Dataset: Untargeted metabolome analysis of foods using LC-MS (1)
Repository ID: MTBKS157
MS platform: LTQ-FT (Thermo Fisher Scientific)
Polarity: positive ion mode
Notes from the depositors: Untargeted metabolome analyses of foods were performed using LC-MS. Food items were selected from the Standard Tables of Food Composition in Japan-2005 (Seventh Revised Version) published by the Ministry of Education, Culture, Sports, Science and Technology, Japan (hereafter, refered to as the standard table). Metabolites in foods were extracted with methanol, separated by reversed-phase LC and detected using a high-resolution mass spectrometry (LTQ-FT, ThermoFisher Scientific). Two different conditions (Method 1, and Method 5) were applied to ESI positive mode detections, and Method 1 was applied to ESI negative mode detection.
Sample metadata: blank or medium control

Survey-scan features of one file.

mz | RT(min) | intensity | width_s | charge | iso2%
322.186 | 65.66 | 5.7e3 | 36 | - | -
552.476 | 65.69 | 4.1e3 | 12 | - | -
394.626 | 65.69 | 3.6e3 | 12 | - | -
613.851 | 65.73 | 6.6e3 | 12 | - | -
424.979 | 65.73 | 3.7e3 | 18 | - | -
613.856 | 65.76 | 6.5e3 | 14 | - | -
552.470 | 65.76 | 4.2e3 | 10 | - | -
396.259 | 65.79 | 3.3e3 | 74 | - | -
392.264 | 65.79 | 3.0e3 | 39 | - | -
690.568 | 65.90 | 6.4e3 | 12 | - | -
613.841 | 65.90 | 6.0e3 | 18 | - | -
357.245 | 65.90 | 4.4e3 | 48 | - | -
392.287 | 65.96 | 4.8e3 | 49 | - | -
249.206 | 65.96 | 4.5e3 | 53 | - | -
341.250 | 65.96 | 4.0e3 | 51 | - | -
394.614 | 65.96 | 3.6e3 | 20 | - | -
426.288 | 65.96 | 3.5e3 | 59 | - | -
613.834 | 66.00 | 6.8e3 | 24 | - | -
789.200 | 66.00 | 4.9e3 | 14 | - | -
552.447 | 66.00 | 4.7e3 | 10 | - | -
424.966 | 66.00 | 3.7e3 | 26 | - | -
394.611 | 66.00 | 3.1e3 | 32 | - | -
376.287 | 66.00 | 2.9e3 | 38 | - | -
613.824 | 66.03 | 3.0e3 | 12 | - | -
304.284 | 66.06 | 4.1e3 | 20 | - | -
390.267 | 66.10 | 3.1e3 | 43 | - | -
789.234 | 66.13 | 4.7e3 | 25 | - | -
343.266 | 66.13 | 4.1e3 | 12 | 1 | -
408.277 | 66.17 | 4.7e3 | 41 | - | -
424.981 | 66.17 | 3.5e3 | 8 | - | -
325.210 | 66.17 | 3.0e3 | 43 | - | -
359.261 | 66.20 | 3.7e3 | 27 | - | -
690.571 | 66.24 | 6.7e3 | 36 | - | -
552.460 | 66.24 | 4.6e3 | 17 | - | -
360.238 | 66.24 | 4.4e3 | 68 | - | -
460.384 | 66.24 | 3.1e3 | 33 | - | -
520.462 | 66.24 | 3.0e3 | 387 | - | -
343.266 | 66.30 | 4.6e3 | 17 | 1 | -
394.617 | 66.37 | 4.0e3 | 23 | - | -
424.971 | 66.37 | 3.9e3 | 29 | - | -
1381.095 | 66.37 | 3.5e3 | 25 | - | -
920.750 | 66.37 | 3.2e3 | 44 | - | -
380.227 | 66.37 | 3.0e3 | 37 | - | -
789.217 | 66.41 | 5.1e3 | 60 | - | -
394.624 | 66.41 | 3.7e3 | 42 | - | -
552.469 | 66.45 | 4.6e3 | 29 | - | -
341.250 | 66.45 | 4.5e3 | 25 | - | -
373.240 | 66.45 | 4.2e3 | 49 | - | -
346.258 | 66.45 | 3.7e3 | 98 | - | -
690.552 | 66.48 | 5.4e3 | 17 | - | -
613.827 | 66.48 | 5.2e3 | 10 | - | -
390.267 | 66.48 | 3.7e3 | 23 | - | -
426.288 | 66.51 | 4.0e3 | 43 | - | -
460.384 | 66.51 | 3.1e3 | 57 | - | -
408.277 | 66.55 | 5.5e3 | 69 | - | -
690.583 | 66.58 | 6.7e3 | 19 | - | -
613.852 | 66.58 | 6.4e3 | 21 | - | -
1381.115 | 66.58 | 3.4e3 | 12 | - | -
424.971 | 66.62 | 3.2e3 | 29 | - | -
424.980 | 66.65 | 3.3e3 | 19 | - | -
373.240 | 66.69 | 3.9e3 | 24 | - | -
552.453 | 66.72 | 3.1e3 | 6 | - | -
392.287 | 66.76 | 4.8e3 | 27 | - | -
613.862 | 66.76 | 4.1e3 | 21 | - | -
341.250 | 66.76 | 3.9e3 | 13 | - | -
613.830 | 66.79 | 6.3e3 | 32 | - | -
360.238 | 66.79 | 3.8e3 | 10 | 1 | -
311.221 | 66.79 | 3.1e3 | 36 | - | -
327.271 | 66.79 | 2.9e3 | 35 | - | -
343.266 | 66.83 | 5.3e3 | 25 | - | -
613.811 | 66.83 | 4.1e3 | 8 | - | -
396.259 | 66.83 | 3.0e3 | 28 | - | -
552.445 | 66.86 | 4.5e3 | 26 | - | -
390.267 | 66.86 | 4.4e3 | 68 | - | -
394.607 | 66.86 | 3.9e3 | 32 | - | -
424.960 | 66.86 | 3.8e3 | 14 | - | -
789.200 | 66.89 | 5.0e3 | 12 | - | -
380.227 | 66.89 | 3.8e3 | 26 | - | -
360.238 | 66.89 | 3.6e3 | 34 | - | -
325.210 | 66.89 | 3.1e3 | 18 | - | -
394.599 | 66.96 | 4.1e3 | 22 | - | -
460.363 | 66.96 | 3.1e3 | 20 | - | -
373.240 | 66.99 | 4.1e3 | 38 | - | -
789.184 | 67.02 | 5.2e3 | 16 | - | -
552.435 | 67.02 | 4.3e3 | 20 | - | -
424.954 | 67.02 | 3.6e3 | 24 | - | -
1381.034 | 67.02 | 3.4e3 | 26 | - | -
357.245 | 67.06 | 5.5e3 | 119 | - | -
613.809 | 67.12 | 4.8e3 | 18 | - | -
249.206 | 67.12 | 3.7e3 | 48 | - | -
359.261 | 67.12 | 3.7e3 | 46 | - | -
841.121 | 67.12 | 3.5e3 | 345 | - | -
440.267 | 67.15 | 4.0e3 | 86 | - | -
380.227 | 67.19 | 4.0e3 | 40 | - | -
552.458 | 67.22 | 4.1e3 | 10 | - | -
424.971 | 67.22 | 3.5e3 | 8 | - | -
359.261 | 67.32 | 4.5e3 | 105 | - | -
552.472 | 67.35 | 4.3e3 | 12 | - | -
355.229 | 67.35 | 4.1e3 | 112 | - | -
311.221 | 67.35 | 3.5e3 | 12 | - | -
424.977 | 67.35 | 3.2e3 | 18 | - | -
325.210 | 67.35 | 3.2e3 | 38 | - | -
341.250 | 67.38 | 5.3e3 | 40 | - | -
343.266 | 67.38 | 4.5e3 | 10 | - | -
552.445 | 67.38 | 3.9e3 | 16 | - | -
249.206 | 67.38 | 2.9e3 | 12 | - | -
613.855 | 67.42 | 6.2e3 | 16 | - | -
789.234 | 67.42 | 5.2e3 | 14 | - | -
392.287 | 67.42 | 4.1e3 | 44 | - | -
440.267 | 67.42 | 3.1e3 | 20 | - | -
327.271 | 67.45 | 3.2e3 | 8 | - | -
690.545 | 67.49 | 5.2e3 | 12 | - | -
613.823 | 67.49 | 5.1e3 | 16 | - | -
360.238 | 67.52 | 3.6e3 | 16 | - | -
424.966 | 67.52 | 3.3e3 | 24 | - | -
249.206 | 67.52 | 3.3e3 | 10 | - | -
552.454 | 67.55 | 4.2e3 | 8 | - | -
311.221 | 67.55 | 3.3e3 | 42 | - | -
789.216 | 67.59 | 5.5e3 | 21 | - | -
690.573 | 67.62 | 6.8e3 | 16 | - | -
426.288 | 67.62 | 4.6e3 | 55 | - | -
413.233 | 67.62 | 3.3e3 | 87 | - | -
613.853 | 67.65 | 6.1e3 | 14 | - | -
392.287 | 67.65 | 4.2e3 | 24 | - | -
373.240 | 67.65 | 3.6e3 | 10 | - | -
355.230 | 67.69 | 4.4e3 | 36 | - | -
1381.096 | 67.69 | 3.6e3 | 12 | - | -
552.461 | 67.72 | 5.0e3 | 18 | - | -
394.617 | 67.72 | 4.4e3 | 12 | - | -
424.973 | 67.72 | 4.0e3 | 11 | - | -
460.385 | 67.72 | 3.0e3 | 47 | - | -
360.238 | 67.75 | 3.2e3 | 10 | - | -
613.824 | 67.78 | 6.8e3 | 18 | - | -
346.258 | 67.81 | 4.2e3 | 79 | - | -
552.437 | 67.84 | 3.1e3 | 22 | - | -
613.810 | 67.84 | 3.0e3 | 12 | - | -
396.259 | 67.88 | 3.1e3 | 92 | - | -
690.545 | 67.91 | 6.5e3 | 10 | - | -
341.250 | 67.91 | 4.5e3 | 33 | - | -
552.447 | 67.91 | 4.4e3 | 18 | - | -
1381.055 | 67.91 | 3.5e3 | 14 | - | -
198.185 | 67.95 | 3.5e3 | 74 | - | -
394.606 | 67.95 | 3.2e3 | 10 | - | -
424.968 | 67.95 | 2.9e3 | 26 | - | -
364.269 | 68.01 | 4.8e3 | 123 | 1 | -
327.271 | 68.01 | 3.9e3 | 25 | - | -
297.242 | 68.01 | 3.1e3 | 26 | - | -
613.855 | 68.04 | 4.2e3 | 24 | - | -
552.472 | 68.04 | 3.1e3 | 20 | - | -
690.582 | 68.08 | 6.8e3 | 8 | - | -
789.233 | 68.08 | 4.4e3 | 8 | - | -
413.233 | 68.08 | 3.8e3 | 24 | - | -
249.206 | 68.11 | 3.7e3 | 33 | - | -
392.287 | 68.18 | 4.5e3 | 26 | - | -
424.976 | 68.21 | 3.9e3 | 36 | - | -
552.453 | 68.24 | 4.5e3 | 38 | - | -
460.382 | 68.24 | 3.0e3 | 34 | - | -
394.600 | 68.28 | 4.1e3 | 10 | - | -
460.364 | 68.28 | 3.1e3 | 24 | - | -
311.221 | 68.28 | 2.9e3 | 16 | - | -
357.245 | 68.31 | 4.2e3 | 105 | - | -
392.264 | 68.31 | 3.5e3 | 105 | - | -
422.293 | 68.31 | 2.9e3 | 122 | - | -
394.621 | 68.38 | 3.3e3 | 20 | - | -
343.266 | 68.48 | 4.8e3 | 14 | - | -
424.968 | 68.51 | 3.5e3 | 28 | - | -
552.446 | 68.55 | 5.0e3 | 14 | - | -
392.287 | 68.55 | 4.5e3 | 20 | - | -
424.961 | 68.55 | 4.1e3 | 10 | - | -
460.374 | 68.55 | 3.0e3 | 16 | - | -
440.267 | 68.58 | 4.1e3 | 95 | - | -
426.288 | 68.61 | 5.3e3 | 91 | - | -
364.269 | 68.65 | 5.8e3 | 48 | - | -
789.183 | 68.65 | 5.0e3 | 24 | - | -
341.250 | 68.65 | 4.3e3 | 42 | 1 | -
552.436 | 68.65 | 4.3e3 | 8 | - | -
424.954 | 68.65 | 3.5e3 | 14 | - | -
395.222 | 68.65 | 3.1e3 | 80 | - | -
460.366 | 68.65 | 3.0e3 | 10 | - | -
355.230 | 68.71 | 5.4e3 | 69 | 1 | -
552.465 | 68.71 | 5.2e3 | 8 | - | -
394.620 | 68.71 | 3.9e3 | 25 | - | -
360.238 | 68.71 | 3.7e3 | 22 | - | -
519.959 | 68.71 | 3.6e3 | 77 | - | -
1104.889 | 68.71 | 3.4e3 | 33 | - | -
327.271 | 68.75 | 3.8e3 | 51 | - | -
394.298 | 68.78 | 2.9e3 | 12 | 1 | -
297.242 | 68.91 | 2.9e3 | 44 | - | -
690.540 | 68.94 | 6.1e3 | 13 | - | -
613.817 | 68.94 | 5.8e3 | 13 | - | -
343.266 | 68.94 | 5.5e3 | 29 | 1 | -
392.287 | 69.01 | 4.8e3 | 31 | - | -
1381.091 | 69.01 | 3.7e3 | 29 | - | -
394.615 | 69.01 | 3.7e3 | 39 | - | -
789.219 | 69.04 | 5.6e3 | 33 | - | -
311.221 | 69.04 | 3.4e3 | 33 | - | -
920.750 | 69.04 | 3.0e3 | 33 | - | -
373.240 | 69.07 | 5.6e3 | 56 | - | -
690.554 | 69.13 | 6.2e3 | 12 | - | -
613.827 | 69.13 | 5.9e3 | 12 | - | -
